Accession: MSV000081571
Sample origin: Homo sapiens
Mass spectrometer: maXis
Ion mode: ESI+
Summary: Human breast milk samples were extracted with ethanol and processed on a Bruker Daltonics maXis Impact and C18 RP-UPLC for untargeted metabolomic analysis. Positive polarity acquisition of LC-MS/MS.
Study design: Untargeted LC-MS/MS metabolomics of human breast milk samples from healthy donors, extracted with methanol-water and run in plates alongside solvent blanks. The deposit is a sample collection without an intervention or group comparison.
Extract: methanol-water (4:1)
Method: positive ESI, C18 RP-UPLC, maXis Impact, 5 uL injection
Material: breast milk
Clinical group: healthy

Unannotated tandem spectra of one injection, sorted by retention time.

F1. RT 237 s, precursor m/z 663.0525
226.1178; 100 / 233.1272; 74 / 354.1776; 61 / 116.0717; 44 / 159.1121; 37 / 453.2451; 33 / 261.1266; 29 / 136.0766; 24 / 198.1233; 23 / 226.1530; 22 / 376.1873; 20 / 552.3199; 19 / 243.1462; 19 / 648.4455; 18 / 614.3717; 17 / 380.7420; 17 / 187.1081; 15 / 454.2493; 15 / 425.2475; 14 / 234.1355; 14 / 550.3366; 13 / 279.1331; 12

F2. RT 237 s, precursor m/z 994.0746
261.1223; 100 / 376.1856; 93 / 233.1288; 45 / 994.0712; 40 / 226.1181; 35 / 354.1765; 29 / 377.1901; 27 / 663.4102; 20 / 613.8696; 17 / 262.1283; 17 / 475.2545; 16 / 873.5546; 15 / 806.4805; 15 / 453.2415; 14 / 805.9857; 14 / 552.3176; 14 / 476.2567; 12 / 279.1302; 11 / 234.1297; 11 / 874.5520; 10 / 901.0175; 10 / 806.9974; 10

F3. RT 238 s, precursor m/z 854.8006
660.3452; 100 / 606.3248; 48 / 300.1690; 39 / 606.8312; 38 / 759.4114; 38 / 226.1170; 37 / 661.3468; 37 / 369.1900; 31 / 453.2429; 30 / 226.1541; 29 / 354.1771; 28 / 387.2017; 27 / 663.4144; 20 / 468.2562; 19 / 141.1004; 18 / 272.1759; 18 / 760.4241; 17 / 400.2294; 16 / 648.4439; 12 / 438.3053; 12 / 550.3337; 12 / 183.1514; 11

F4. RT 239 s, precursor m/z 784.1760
243.1090; 100 / 372.1494; 89 / 280.1651; 68 / 205.1184; 60 / 448.2305; 52 / 169.1332; 50 / 183.1496; 47 / 485.2338; 47 / 136.0756; 43 / 729.4052; 43 / 211.1438; 42 / 644.8348; 39 / 598.3197; 39 / 226.0831; 39 / 252.1091; 38 / 132.0769; 36 / 282.1806; 34 / 110.0723; 34 / 230.1130; 33 / 365.2067; 31 / 298.1739; 29 / 519.2682; 29

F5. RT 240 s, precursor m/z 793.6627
243.1085; 100 / 226.0827; 60 / 372.1504; 58 / 110.0719; 37 / 183.1496; 35 / 132.0764; 35 / 199.1794; 31 / 227.1764; 22 / 485.2343; 22 / 355.1230; 21 / 211.1439; 20 / 373.1504; 20 / 209.0545; 20 / 252.1097; 20 / 205.1187; 19 / 215.1393; 18 / 338.0993; 17 / 415.2542; 17 / 228.1368; 17 / 448.2319; 17 / 296.0867; 16 / 184.0709; 16

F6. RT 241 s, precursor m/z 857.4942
226.1183; 100 / 660.3468; 100 / 606.3308; 56 / 606.8331; 44 / 369.1922; 42 / 300.1697; 40 / 354.1779; 37 / 759.4125; 36 / 272.1751; 31 / 661.3520; 31 / 453.2468; 28 / 387.2048; 27 / 226.1555; 26 / 198.1227; 25 / 468.2615; 22 / 400.2318; 21 / 663.4146; 19 / 760.4224; 19 / 141.1026; 19 / 227.1028; 18 / 607.3319; 16 / 115.0882; 16

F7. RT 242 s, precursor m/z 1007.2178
258.1074; 100 / 230.1128; 96 / 371.1927; 93 / 862.4769; 89 / 280.1646; 69 / 725.8846; 64 / 197.1281; 62 / 572.3279; 59 / 169.1327; 56 / 298.1770; 56 / 426.2348; 56 / 205.1187; 54 / 644.3537; 51 / 448.2296; 51 / 572.8297; 51 / 784.9411; 50 / 136.0760; 47 / 183.1493; 47 / 726.3887; 47 / 729.4065; 46 / 939.5200; 43 / 666.3590; 42

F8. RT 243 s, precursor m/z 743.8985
268.1291; 100 / 286.1383; 64 / 226.1196; 44 / 507.2255; 41 / 244.1653; 37 / 185.0914; 30 / 582.3605; 28 / 399.2237; 24 / 381.2125; 23 / 339.2018; 22 / 732.3350; 19 / 217.1348; 15 / 242.1135; 14 / 181.0965; 14 / 371.2290; 14 / 245.1311; 12 / 743.8975; 11 / 258.1444; 11 / 508.2248; 10 / 287.1415; 9 / 250.1187; 9 / 545.2888; 9

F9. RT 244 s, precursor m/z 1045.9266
414.2335; 100 / 468.2593; 36 / 354.1747; 31 / 218.1137; 28 / 956.0674; 26 / 453.2462; 25 / 369.1914; 23 / 300.1700; 21 / 226.1170; 21 / 325.1862; 21 / 552.3152; 21 / 387.2024; 21 / 200.1032; 20 / 415.2367; 19 / 888.9882; 19 / 613.3423; 18 / 955.5655; 18 / 906.0216; 18 / 862.4769; 17 / 372.1515; 17 / 197.1287; 16 / 906.5295; 16

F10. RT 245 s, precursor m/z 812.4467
280.1643; 100 / 183.1488; 86 / 205.1186; 75 / 211.1443; 71 / 448.2292; 64 / 228.1332; 61 / 252.1093; 58 / 282.1807; 56 / 729.4069; 55 / 485.2314; 49 / 197.1279; 48 / 356.1912; 46 / 519.2668; 45 / 169.1341; 45 / 230.1123; 43 / 136.0749; 43 / 426.2348; 43 / 334.1881; 43 / 468.2130; 40 / 413.7324; 40 / 691.3505; 40 / 701.3767; 39

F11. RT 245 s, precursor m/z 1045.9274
414.2355; 100 / 354.1785; 90 / 453.2510; 63 / 426.2298; 54 / 218.1113; 51 / 784.9484; 48 / 226.1197; 47 / 169.1315; 45 / 387.2020; 44 / 785.4429; 41 / 415.2454; 40 / 955.5717; 36 / 300.1714; 34 / 280.1662; 33 / 197.1289; 33 / 369.1956; 33 / 325.1845; 33 / 243.1087; 33 / 204.0842; 32 / 468.2564; 31 / 183.1524; 31 / 552.3242; 30

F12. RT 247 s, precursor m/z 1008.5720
529.2972; 100 / 226.1181; 40 / 327.1667; 27 / 530.3018; 24 / 964.5402; 18 / 440.2495; 14 / 309.1554; 14 / 739.4357; 11 / 511.2891; 11 / 422.2377; 10 / 965.5455; 10 / 355.2346; 8 / 436.2531; 8 / 697.3698; 7 / 598.3011; 7 / 952.5280; 7 / 696.4076; 7 / 198.1249; 6 / 531.3019; 6 / 408.2575; 5 / 698.3707; 5 / 227.1200; 5

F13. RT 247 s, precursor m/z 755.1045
226.1182; 100 / 372.1877; 99 / 355.1605; 40 / 211.1430; 27 / 323.1728; 24 / 198.1245; 23 / 436.2560; 22 / 258.1076; 22 / 183.1478; 21 / 257.1245; 17 / 226.1544; 17 / 648.4418; 16 / 130.0490; 16 / 147.0767; 15 / 663.4123; 15 / 373.1877; 14 / 325.2238; 13 / 535.3574; 11 / 533.3088; 11 / 115.0881; 11 / 275.1324; 10 / 438.3065; 10

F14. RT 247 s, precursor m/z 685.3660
199.1805; 100 / 227.1764; 48 / 183.1482; 41 / 603.6323; 25 / 211.1440; 23 / 101.0731; 23 / 226.1195; 22 / 181.0986; 22 / 257.1270; 16 / 635.8028; 16 / 507.2273; 15 / 328.1703; 15 / 339.2037; 14 / 208.1064; 14 / 180.1108; 13 / 244.1638; 13 / 582.3583; 13 / 377.2166; 13 / 200.1803; 13 / 245.1699; 13 / 601.3081; 12 / 355.2346; 12

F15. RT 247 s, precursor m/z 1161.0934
204.0867; 100 / 366.1392; 66 / 274.0922; 44 / 138.0544; 36 / 186.0747; 36 / 168.0649; 33 / 367.1427; 15 / 512.1983; 14 / 126.0553; 13 / 292.1039; 12 / 205.0906; 7 / 227.1726; 7 / 187.0759; 7 / 438.2354; 6 / 169.0674; 5 / 862.4684; 5 / 256.0853; 5 / 167.0332; 5 / 139.0584; 4 / 513.1953; 4 / 569.2090; 4 / 1158.6456; 4

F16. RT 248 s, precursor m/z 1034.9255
1034.9242; 100 / 183.1489; 55 / 211.1445; 49 / 436.2556; 39 / 226.1547; 31 / 226.1182; 30 / 323.1707; 29 / 660.3458; 19 / 997.2300; 17 / 997.5661; 16 / 606.3276; 16 / 997.9047; 14 / 661.3497; 10 / 784.4567; 10 / 308.1981; 9 / 996.8911; 9 / 663.4197; 9 / 325.2247; 9 / 408.2578; 9 / 212.1454; 8 / 727.9083; 8 / 438.3066; 8

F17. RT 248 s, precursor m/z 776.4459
660.3458; 100 / 226.1180; 70 / 661.3475; 36 / 354.1758; 35 / 759.4114; 28 / 383.2018; 22 / 183.1481; 21 / 211.1435; 20 / 400.2301; 19 / 323.1713; 17 / 436.2538; 17 / 226.1552; 16 / 198.1234; 14 / 760.4166; 11 / 243.1445; 11 / 115.0872; 11 / 648.4438; 11 / 453.2460; 10 / 606.3306; 10 / 227.1206; 8 / 355.1783; 8 / 662.3531; 8

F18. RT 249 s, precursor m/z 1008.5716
529.2959; 100 / 226.1181; 57 / 530.3022; 35 / 964.5427; 27 / 327.1674; 27 / 697.3780; 26 / 309.1555; 15 / 965.5508; 14 / 598.2996; 12 / 436.2552; 12 / 739.4448; 11 / 824.4791; 11 / 227.1192; 10 / 355.2322; 10 / 698.3793; 10 / 422.2418; 10 / 511.2939; 10 / 366.1426; 9 / 696.4085; 9 / 138.0541; 8 / 955.0552; 8 / 323.1724; 8

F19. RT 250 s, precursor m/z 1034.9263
1034.9243; 100 / 211.1443; 65 / 183.1498; 48 / 436.2542; 37 / 226.1168; 33 / 226.1541; 23 / 323.1730; 18 / 996.9011; 17 / 997.2315; 16 / 660.3428; 16 / 997.5703; 15 / 606.3250; 12 / 997.8926; 11 / 325.2204; 11 / 212.1427; 10 / 784.9470; 10 / 663.4180; 9 / 198.1226; 9 / 565.3156; 8 / 661.3510; 8 / 308.1959; 8 / 397.2250; 8

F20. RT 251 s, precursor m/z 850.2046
199.1806; 100 / 227.1745; 58 / 243.1091; 44 / 205.1187; 34 / 183.1490; 33 / 372.1512; 28 / 86.0969; 23 / 200.1851; 23 / 211.1445; 23 / 415.2581; 23 / 341.2196; 23 / 355.1210; 21 / 226.0814; 21 / 110.0718; 20 / 598.3291; 19 / 448.2314; 18 / 252.1078; 18 / 519.2617; 16 / 469.2723; 16 / 197.1286; 15 / 101.0738; 14 / 132.0786; 14

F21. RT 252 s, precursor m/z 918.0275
354.1774; 100 / 226.1183; 99 / 414.2324; 60 / 211.1442; 45 / 436.2571; 39 / 453.2465; 39 / 183.1490; 39 / 228.1328; 35 / 243.1440; 35 / 200.1034; 30 / 218.1133; 29 / 873.5522; 29 / 201.0876; 27 / 613.3334; 24 / 198.1237; 24 / 613.8403; 23 / 323.1749; 23 / 648.4488; 22 / 325.1873; 20 / 415.2383; 20 / 355.1822; 20 / 552.3151; 18

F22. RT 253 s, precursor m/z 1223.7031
1223.7091; 100 / 183.1482; 43 / 436.2560; 33 / 414.2387; 26 / 211.1442; 23 / 323.1707; 20 / 226.1161; 19 / 218.1098; 15 / 1185.6790; 13 / 646.4042; 13 / 438.2581; 12 / 1075.6219; 12 / 888.9926; 12 / 366.1398; 11 / 354.1775; 11 / 905.4847; 11 / 325.2202; 11 / 1018.5798; 9 / 890.0025; 9 / 372.1880; 8 / 1186.3369; 8 / 875.5492; 8

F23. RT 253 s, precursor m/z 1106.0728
274.0911; 100 / 204.0867; 46 / 292.1007; 29 / 495.1781; 22 / 186.0767; 21 / 366.1341; 14 / 126.0548; 14 / 167.0330; 13 / 275.0912; 10 / 414.2291; 9 / 197.0423; 8 / 256.0804; 8 / 280.1650; 7 / 138.0557; 7 / 199.1803; 6 / 215.0559; 6 / 214.0700; 6 / 227.1759; 6 / 228.1397; 6 / 179.0341; 6 / 205.1164; 6 / 862.4733; 6

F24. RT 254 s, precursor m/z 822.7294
660.3476; 100 / 226.1184; 63 / 354.1772; 41 / 661.3495; 38 / 759.4169; 31 / 323.1729; 21 / 383.2050; 21 / 185.1297; 20 / 400.2312; 19 / 226.1553; 19 / 243.1454; 18 / 198.1240; 17 / 606.3299; 14 / 175.1194; 12 / 183.1492; 12 / 453.2470; 12 / 648.4418; 11 / 211.1452; 11 / 330.6776; 10 / 760.4204; 10 / 606.8395; 9 / 662.3566; 9

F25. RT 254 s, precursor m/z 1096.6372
997.2318; 100 / 997.5691; 94 / 1096.6375; 88 / 997.8995; 72 / 185.1279; 69 / 323.1713; 49 / 996.9009; 46 / 298.2150; 33 / 226.1535; 32 / 620.3734; 26 / 395.2668; 22 / 998.2350; 22 / 784.4536; 20 / 784.9555; 20 / 906.4902; 20 / 660.3491; 19 / 226.1185; 18 / 606.3277; 17 / 727.9127; 16 / 905.4898; 16 / 183.1485; 13 / 299.2166; 12

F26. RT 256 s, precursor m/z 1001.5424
467.2501; 100 / 280.1658; 90 / 572.3273; 79 / 426.2362; 72 / 136.0753; 65 / 862.4757; 64 / 197.1281; 62 / 354.1664; 59 / 298.1750; 49 / 205.1184; 43 / 211.1430; 42 / 580.3330; 42 / 784.9419; 40 / 408.2237; 39 / 439.2543; 39 / 169.1331; 38 / 729.4055; 37 / 282.1808; 36 / 572.8305; 34 / 183.1496; 31 / 230.1139; 29 / 666.3546; 28

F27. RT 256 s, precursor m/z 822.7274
660.3478; 100 / 226.1184; 72 / 354.1783; 50 / 661.3521; 38 / 323.1737; 32 / 759.4150; 31 / 185.1275; 26 / 400.2310; 22 / 383.2037; 17 / 226.1532; 17 / 198.1233; 17 / 211.1459; 17 / 183.1477; 16 / 760.4122; 15 / 243.1453; 14 / 453.2473; 14 / 438.3073; 12 / 648.4456; 11 / 606.3287; 10 / 282.1812; 10 / 563.2895; 10 / 330.6766; 10

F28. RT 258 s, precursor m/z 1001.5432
467.2476; 100 / 280.1630; 85 / 136.0782; 76 / 426.2325; 60 / 298.1753; 57 / 282.1795; 55 / 205.1176; 54 / 862.4767; 49 / 197.1283; 47 / 408.2235; 46 / 580.3338; 45 / 354.1664; 43 / 572.3310; 42 / 169.1318; 42 / 183.1496; 38 / 784.9395; 36 / 211.1448; 35 / 863.4789; 34 / 230.1144; 32 / 785.4489; 32 / 252.1085; 31 / 933.5068; 31

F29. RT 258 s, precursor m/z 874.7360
227.1754; 100 / 199.1802; 98 / 280.1646; 31 / 205.1172; 27 / 183.1490; 27 / 862.4789; 26 / 448.2289; 24 / 252.1094; 24 / 211.1440; 24 / 729.4052; 23 / 110.0716; 22 / 197.1283; 22 / 298.1765; 21 / 485.2363; 20 / 572.3282; 20 / 243.1093; 19 / 372.1519; 19 / 415.2564; 18 / 230.1143; 17 / 169.1338; 17 / 228.1341; 17 / 365.2074; 15

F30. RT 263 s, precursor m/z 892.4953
185.1286; 100 / 298.2122; 88 / 226.1185; 46 / 157.1334; 42 / 183.1492; 39 / 211.1437; 34 / 448.2309; 32 / 197.1309; 28 / 862.4771; 24 / 280.1646; 23 / 572.3270; 22 / 666.3659; 22 / 243.1076; 22 / 252.1084; 22 / 660.3493; 21 / 485.2401; 21 / 169.1345; 21 / 415.2591; 20 / 227.1749; 20 / 356.1968; 20 / 204.0867; 19 / 729.4050; 19

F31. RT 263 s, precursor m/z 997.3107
226.1176; 100 / 268.1647; 58 / 169.0958; 48 / 776.4666; 47 / 453.2450; 46 / 566.3274; 42 / 367.2349; 42 / 826.4821; 41 / 410.2397; 39 / 340.1823; 32 / 713.3951; 28 / 714.3998; 28 / 480.3186; 26 / 204.0860; 25 / 211.1431; 24 / 169.1296; 24 / 752.4404; 23 / 801.4724; 23 / 240.1701; 22 / 227.1189; 21 / 925.4923; 20 / 138.0551; 20

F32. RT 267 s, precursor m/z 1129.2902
225.1955; 100 / 624.3318; 52 / 737.4226; 48 / 426.2339; 46 / 862.4738; 45 / 785.4393; 43 / 784.9430; 42 / 850.5004; 39 / 253.1901; 36 / 827.4684; 36 / 367.2329; 34 / 298.1772; 34 / 770.9234; 33 / 909.5005; 33 / 771.4164; 31 / 827.9630; 30 / 863.4733; 30 / 625.3387; 27 / 197.1265; 26 / 908.9986; 25 / 205.1179; 25 / 572.3254; 24

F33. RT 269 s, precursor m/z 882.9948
633.3677; 100 / 352.1937; 88 / 156.0752; 83 / 169.1332; 74 / 396.2233; 59 / 325.1852; 42 / 622.3871; 37 / 226.1180; 34 / 197.1272; 33 / 634.3701; 33 / 509.3032; 32 / 183.1482; 25 / 423.2314; 21 / 862.4665; 20 / 353.1940; 19 / 313.1862; 19 / 464.2256; 18 / 280.1612; 18 / 529.7967; 18 / 268.1612; 18 / 136.0752; 17 / 282.1812; 17

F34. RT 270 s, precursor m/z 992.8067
197.1265; 100 / 280.1631; 88 / 862.4744; 81 / 169.1323; 80 / 572.3249; 78 / 426.2316; 72 / 729.3989; 68 / 205.1173; 65 / 572.8260; 58 / 325.1839; 55 / 721.4564; 55 / 448.2279; 52 / 603.3431; 50 / 608.3747; 50 / 298.1743; 48 / 509.3050; 47 / 183.1489; 46 / 603.8445; 44 / 230.1117; 43 / 396.2215; 43 / 495.2886; 43 / 136.0751; 40

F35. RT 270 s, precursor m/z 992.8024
197.1260; 100 / 169.1318; 99 / 280.1630; 95 / 862.4710; 83 / 205.1169; 77 / 729.3973; 69 / 426.2308; 69 / 325.1840; 69 / 721.4529; 68 / 572.3229; 66 / 608.3703; 57 / 298.1732; 56 / 230.1128; 52 / 396.2219; 51 / 603.3430; 51 / 448.2274; 51 / 495.2882; 49 / 282.1790; 49 / 183.1476; 48 / 136.0747; 48 / 509.3050; 46 / 572.8267; 45

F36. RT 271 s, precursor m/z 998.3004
169.1324; 100 / 998.2953; 87 / 325.1833; 86 / 197.1275; 82 / 280.1619; 77 / 205.1158; 73 / 226.1167; 69 / 396.2190; 65 / 862.4681; 64 / 426.2299; 62 / 204.0835; 60 / 365.1983; 59 / 424.2471; 55 / 274.0894; 54 / 354.1722; 52 / 183.1468; 49 / 376.1838; 47 / 603.3431; 46 / 509.3055; 44 / 233.1291; 44 / 622.3866; 43 / 729.3980; 43

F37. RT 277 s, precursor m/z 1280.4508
339.1643; 100 / 1143.6410; 73 / 438.2297; 57 / 1144.6525; 42 / 862.4769; 40 / 226.1167; 39 / 426.2307; 38 / 186.0742; 37 / 410.2381; 33 / 785.4349; 32 / 572.3251; 32 / 396.2200; 30 / 784.9421; 29 / 448.2275; 28 / 325.1846; 27 / 1250.6716; 27 / 785.9405; 27 / 1249.6724; 26 / 197.1281; 26 / 240.0954; 25 / 823.4380; 25 / 230.1154; 25

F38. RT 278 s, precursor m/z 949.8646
737.3911; 100 / 226.1170; 73 / 323.1701; 64 / 415.2317; 60 / 183.1472; 57 / 738.3954; 46 / 211.1424; 41 / 624.3676; 33 / 511.2849; 30 / 533.3052; 27 / 436.2494; 27 / 697.3651; 20 / 416.2358; 19 / 355.2328; 18 / 327.1643; 17 / 318.1786; 14 / 198.1221; 14 / 946.5302; 13 / 324.1735; 13 / 188.0690; 13 / 309.1537; 12 / 408.2581; 12

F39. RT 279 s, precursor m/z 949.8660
737.3932; 100 / 323.1698; 83 / 226.1168; 75 / 415.2314; 73 / 183.1478; 65 / 211.1423; 49 / 738.3968; 43 / 511.2846; 38 / 624.3670; 34 / 436.2520; 34 / 355.2307; 24 / 533.3078; 24 / 697.3660; 24 / 327.1630; 22 / 416.2338; 21 / 188.0684; 18 / 309.1537; 18 / 318.1811; 15 / 205.0966; 14 / 440.2455; 14 / 198.1232; 14 / 625.3702; 14

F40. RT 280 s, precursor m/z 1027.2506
226.1172; 100 / 183.1472; 66 / 354.1743; 61 / 211.1437; 46 / 323.1689; 39 / 453.2457; 34 / 713.3929; 29 / 226.1536; 24 / 169.1331; 20 / 268.1634; 20 / 198.1223; 20 / 947.0697; 19 / 862.4673; 19 / 436.2462; 19 / 946.0559; 19 / 280.1647; 19 / 243.1405; 18 / 889.5208; 18 / 367.2300; 18 / 873.5494; 17 / 205.1162; 17 / 890.0191; 17

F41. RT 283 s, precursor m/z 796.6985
226.1191; 100 / 507.2220; 68 / 211.1433; 65 / 739.4694; 58 / 116.0694; 49 / 129.1003; 47 / 183.1476; 46 / 217.1311; 46 / 110.0700; 42 / 428.2824; 36 / 339.2014; 30 / 245.1303; 28 / 626.3815; 24 / 527.3185; 21 / 740.4666; 20 / 294.1812; 20 / 721.4670; 19 / 226.1578; 17 / 326.2062; 16 / 268.1309; 16 / 488.2107; 16 / 185.1662; 16

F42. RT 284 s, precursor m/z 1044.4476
226.1166; 100 / 354.1760; 90 / 185.1279; 41 / 323.1685; 41 / 890.0230; 40 / 862.4725; 38 / 211.1438; 37 / 889.5163; 33 / 243.1442; 31 / 453.2444; 30 / 436.2552; 30 / 890.5212; 29 / 183.1485; 28 / 252.1081; 24 / 205.1150; 23 / 572.8248; 23 / 729.3912; 22 / 905.4883; 22 / 572.3239; 22 / 426.2354; 22 / 784.9443; 21 / 298.2108; 21

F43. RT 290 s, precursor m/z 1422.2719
1422.2692; 100 / 286.1404; 38 / 211.1456; 28 / 268.1306; 28 / 399.2269; 18 / 381.2111; 17 / 905.4402; 17 / 737.3901; 15 / 507.2284; 13 / 371.2244; 13 / 508.2312; 12 / 226.1139; 10 / 1259.6487; 10 / 906.4493; 10 / 439.2936; 10 / 1260.1755; 10 / 326.2076; 9 / 110.0733; 8 / 436.2530; 8 / 1223.6427; 8 / 1364.7289; 7 / 269.1276; 7

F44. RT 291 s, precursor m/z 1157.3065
226.1182; 100 / 268.1654; 56 / 410.2405; 55 / 911.4994; 50 / 367.2334; 49 / 211.1452; 41 / 183.1493; 34 / 566.3277; 31 / 169.0960; 28 / 480.3199; 28 / 340.1628; 25 / 1051.2490; 25 / 169.1336; 24 / 436.2584; 24 / 282.1793; 24 / 453.2434; 24 / 1051.5825; 24 / 363.1650; 23 / 578.2917; 23 / 985.8743; 22 / 1074.5668; 22 / 473.2389; 21

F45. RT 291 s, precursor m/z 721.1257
268.1283; 100 / 286.1424; 79 / 226.1183; 65 / 217.1339; 40 / 507.2213; 34 / 245.1260; 34 / 157.0953; 30 / 185.0889; 28 / 116.0718; 28 / 381.2202; 26 / 218.1371; 25 / 120.0790; 20 / 211.1448; 19 / 110.0690; 19 / 226.1571; 18 / 187.1445; 17 / 181.0968; 17 / 250.1204; 17 / 508.2298; 17 / 183.1475; 17 / 371.2242; 16 / 214.1582; 16

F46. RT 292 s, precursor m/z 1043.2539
226.1203; 100 / 183.1490; 59 / 211.1459; 55 / 169.0941; 29 / 268.1648; 27 / 566.3284; 25 / 985.8835; 25 / 227.1171; 24 / 862.4746; 23 / 340.1635; 22 / 169.1332; 21 / 184.1493; 19 / 436.2532; 18 / 310.2090; 17 / 379.1953; 16 / 986.2052; 16 / 410.2381; 16 / 344.1940; 15 / 197.1255; 15 / 863.4719; 15 / 846.4462; 15 / 360.1971; 15

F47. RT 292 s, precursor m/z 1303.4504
226.1185; 100 / 1051.5951; 72 / 511.2882; 52 / 624.3726; 49 / 327.1656; 35 / 436.2547; 35 / 323.1707; 33 / 183.1486; 30 / 1143.6456; 28 / 1052.6011; 28 / 440.2513; 26 / 309.1549; 22 / 355.2311; 20 / 198.1248; 19 / 697.3710; 19 / 784.9461; 19 / 211.1437; 18 / 1144.6578; 18 / 572.3291; 17 / 862.4762; 17 / 625.3697; 17 / 696.4105; 16

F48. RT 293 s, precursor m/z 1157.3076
226.1177; 100 / 410.2408; 53 / 211.1433; 52 / 911.4929; 49 / 268.1670; 49 / 183.1525; 40 / 367.2325; 38 / 1051.5824; 38 / 566.3265; 34 / 354.1763; 30 / 282.1785; 30 / 363.1621; 29 / 985.8700; 28 / 480.3215; 28 / 340.1649; 26 / 197.1286; 25 / 912.5099; 25 / 1074.5557; 25 / 169.0969; 24 / 1051.2495; 24 / 1143.6251; 23 / 578.2997; 21

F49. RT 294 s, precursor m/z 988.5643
226.1180; 100 / 211.1402; 48 / 183.1491; 40 / 988.5643; 40 / 339.2041; 31 / 226.1522; 29 / 342.2369; 28 / 129.1012; 25 / 624.3687; 24 / 484.7856; 22 / 753.4368; 21 / 323.1694; 21 / 507.2220; 21 / 640.8882; 20 / 508.2245; 20 / 436.2561; 18 / 199.1404; 18 / 268.1309; 18 / 631.3534; 17 / 169.1352; 17 / 198.1239; 17 / 345.1771; 17

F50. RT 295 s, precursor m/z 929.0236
360.1949; 100 / 226.1193; 94 / 183.1491; 67 / 211.1448; 54 / 345.1754; 45 / 507.2233; 41 / 436.2563; 32 / 198.1284; 27 / 361.1994; 24 / 722.3403; 23 / 199.1766; 23 / 129.1039; 22 / 339.2040; 21 / 323.1694; 20 / 836.4241; 19 / 835.4280; 19 / 217.1341; 18 / 169.1308; 17 / 354.1738; 17 / 472.2037; 17 / 812.4466; 16 / 245.1289; 16

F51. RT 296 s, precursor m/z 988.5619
226.1179; 100 / 183.1472; 63 / 198.1242; 44 / 507.2247; 41 / 211.1425; 36 / 169.1333; 34 / 226.1539; 24 / 988.5633; 22 / 339.2039; 22 / 640.3826; 22 / 342.2359; 22 / 753.4414; 19 / 199.1424; 17 / 444.2366; 17 / 268.1664; 16 / 199.1094; 15 / 181.0975; 15 / 475.7796; 14 / 598.2985; 14 / 185.0982; 14 / 453.2472; 14 / 722.4257; 13

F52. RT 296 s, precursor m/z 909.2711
226.1187; 100 / 211.1445; 63 / 183.1470; 49 / 198.1235; 32 / 507.2183; 29 / 129.1023; 29 / 354.1785; 28 / 339.2021; 26 / 323.1721; 25 / 327.1679; 21 / 199.1794; 20 / 227.1759; 19 / 309.1548; 18 / 278.1144; 18 / 115.0850; 18 / 226.1520; 18 / 325.1831; 17 / 169.0950; 17 / 227.1116; 17 / 245.1329; 17 / 470.2422; 17 / 242.1499; 16

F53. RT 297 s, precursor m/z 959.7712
226.1186; 100 / 211.1440; 45 / 183.1493; 43 / 323.1694; 31 / 436.2533; 26 / 198.1236; 25 / 507.2238; 24 / 227.1187; 23 / 169.1319; 22 / 245.1289; 19 / 217.1327; 19 / 339.2034; 18 / 533.3112; 17 / 408.2630; 17 / 309.1570; 16 / 197.1298; 15 / 410.2418; 15 / 511.2883; 15 / 110.0733; 15 / 171.1483; 15 / 181.0963; 14 / 325.1892; 14

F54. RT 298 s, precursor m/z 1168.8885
226.1189; 100 / 345.1752; 61 / 436.2526; 53 / 183.1481; 51 / 211.1446; 45 / 198.1222; 29 / 780.4195; 26 / 286.1368; 24 / 480.3213; 24 / 598.3026; 24 / 533.3107; 23 / 323.1716; 23 / 507.2313; 22 / 227.1127; 22 / 408.2612; 22 / 327.1643; 22 / 257.1212; 19 / 379.1924; 18 / 346.1762; 18 / 1059.6271; 18 / 197.1243; 18 / 470.2521; 18

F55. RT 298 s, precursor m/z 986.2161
226.1181; 100 / 183.1493; 45 / 211.1454; 36 / 507.2200; 27 / 436.2553; 26 / 226.1548; 26 / 198.1239; 25 / 286.1384; 23 / 323.1695; 21 / 354.1753; 20 / 511.2852; 19 / 660.3496; 19 / 227.1053; 18 / 268.1287; 17 / 381.2132; 15 / 453.2458; 14 / 624.3724; 14 / 339.2015; 13 / 470.2376; 13 / 129.1017; 13 / 217.1353; 13 / 608.3726; 12

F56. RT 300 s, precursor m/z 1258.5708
226.1175; 100 / 436.2518; 55 / 183.1497; 45 / 511.2878; 36 / 470.2441; 36 / 323.1717; 32 / 598.3054; 26 / 327.1683; 25 / 624.3710; 22 / 211.1451; 22 / 640.3719; 20 / 697.3752; 20 / 1059.6169; 20 / 437.2549; 20 / 997.2239; 19 / 1060.6252; 19 / 453.2499; 18 / 226.1568; 17 / 997.9053; 17 / 227.1217; 17 / 339.2023; 17 / 1189.9149; 16

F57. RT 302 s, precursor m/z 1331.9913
345.1765; 100 / 226.1194; 98 / 436.2547; 55 / 780.4194; 34 / 286.1385; 30 / 381.2127; 28 / 183.1476; 27 / 346.1776; 26 / 268.1301; 26 / 507.2231; 25 / 399.2227; 24 / 781.4324; 22 / 555.3139; 21 / 437.2571; 21 / 511.2863; 19 / 323.1754; 18 / 211.1431; 18 / 327.1656; 16 / 198.1229; 15 / 624.3730; 14 / 598.2996; 13 / 371.2285; 12

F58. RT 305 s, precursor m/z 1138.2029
226.1188; 100 / 286.1392; 82 / 381.2135; 78 / 268.1287; 73 / 399.2243; 58 / 211.1440; 44 / 371.2290; 42 / 507.2271; 38 / 660.3479; 36 / 183.1485; 34 / 436.2538; 32 / 606.3292; 30 / 323.1726; 29 / 185.0917; 28 / 339.2037; 24 / 245.1288; 22 / 997.5659; 22 / 1060.5782; 21 / 400.2268; 21 / 327.1663; 20 / 661.3491; 20 / 382.2143; 20

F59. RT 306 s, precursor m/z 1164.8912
345.1762; 100 / 226.1186; 67 / 436.2546; 38 / 346.1800; 21 / 268.1288; 21 / 286.1399; 20 / 183.1487; 20 / 381.2132; 19 / 323.1710; 18 / 555.3140; 17 / 399.2262; 17 / 780.4221; 16 / 327.1663; 16 / 507.2232; 13 / 598.3060; 12 / 211.1438; 12 / 408.2602; 11 / 437.2544; 11 / 227.1203; 11 / 529.2944; 10 / 371.2264; 10 / 198.1248; 9

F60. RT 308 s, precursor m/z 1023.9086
268.1294; 100 / 286.1394; 99 / 381.2131; 80 / 226.1193; 64 / 399.2240; 56 / 371.2267; 55 / 342.2386; 55 / 1023.9085; 48 / 183.1498; 45 / 211.1436; 44 / 507.2242; 36 / 185.0916; 33 / 353.2192; 26 / 552.3767; 24 / 363.2010; 22 / 269.1308; 20 / 157.0964; 17 / 400.2273; 17 / 323.1709; 17 / 343.2437; 16 / 508.2234; 16 / 382.2184; 16

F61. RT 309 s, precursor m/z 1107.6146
226.1190; 100 / 436.2543; 95 / 551.3179; 82 / 211.1439; 54 / 268.1291; 53 / 286.1396; 51 / 381.2130; 49 / 183.1496; 45 / 399.2235; 41 / 326.2071; 30 / 371.2284; 29 / 552.3209; 28 / 227.1218; 22 / 598.2990; 20 / 323.1721; 19 / 437.2571; 19 / 408.2594; 18 / 507.2244; 17 / 339.2011; 16 / 244.1280; 16 / 185.0930; 15 / 697.3658; 13

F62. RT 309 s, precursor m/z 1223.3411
488.2527; 100 / 268.1278; 76 / 226.1168; 74 / 286.1392; 70 / 381.2118; 57 / 399.2243; 56 / 278.1141; 46 / 211.1432; 39 / 489.2521; 38 / 507.2218; 38 / 1223.3510; 36 / 436.2604; 28 / 183.1503; 27 / 342.1844; 25 / 598.3000; 19 / 226.1548; 18 / 363.2000; 18 / 339.2029; 18 / 323.1765; 17 / 371.2324; 17 / 624.3739; 17 / 382.2163; 17

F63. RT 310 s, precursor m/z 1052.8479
226.1182; 100 / 211.1440; 71 / 183.1496; 59 / 360.1952; 53 / 203.1218; 44 / 436.2532; 39 / 197.1273; 33 / 323.1696; 28 / 354.1788; 26 / 624.3703; 26 / 198.1254; 22 / 438.3068; 21 / 697.3696; 20 / 507.2218; 19 / 511.2854; 18 / 598.3058; 18 / 453.2435; 18 / 155.1198; 17 / 169.1331; 17 / 115.0879; 16 / 862.4843; 16 / 470.2498; 16
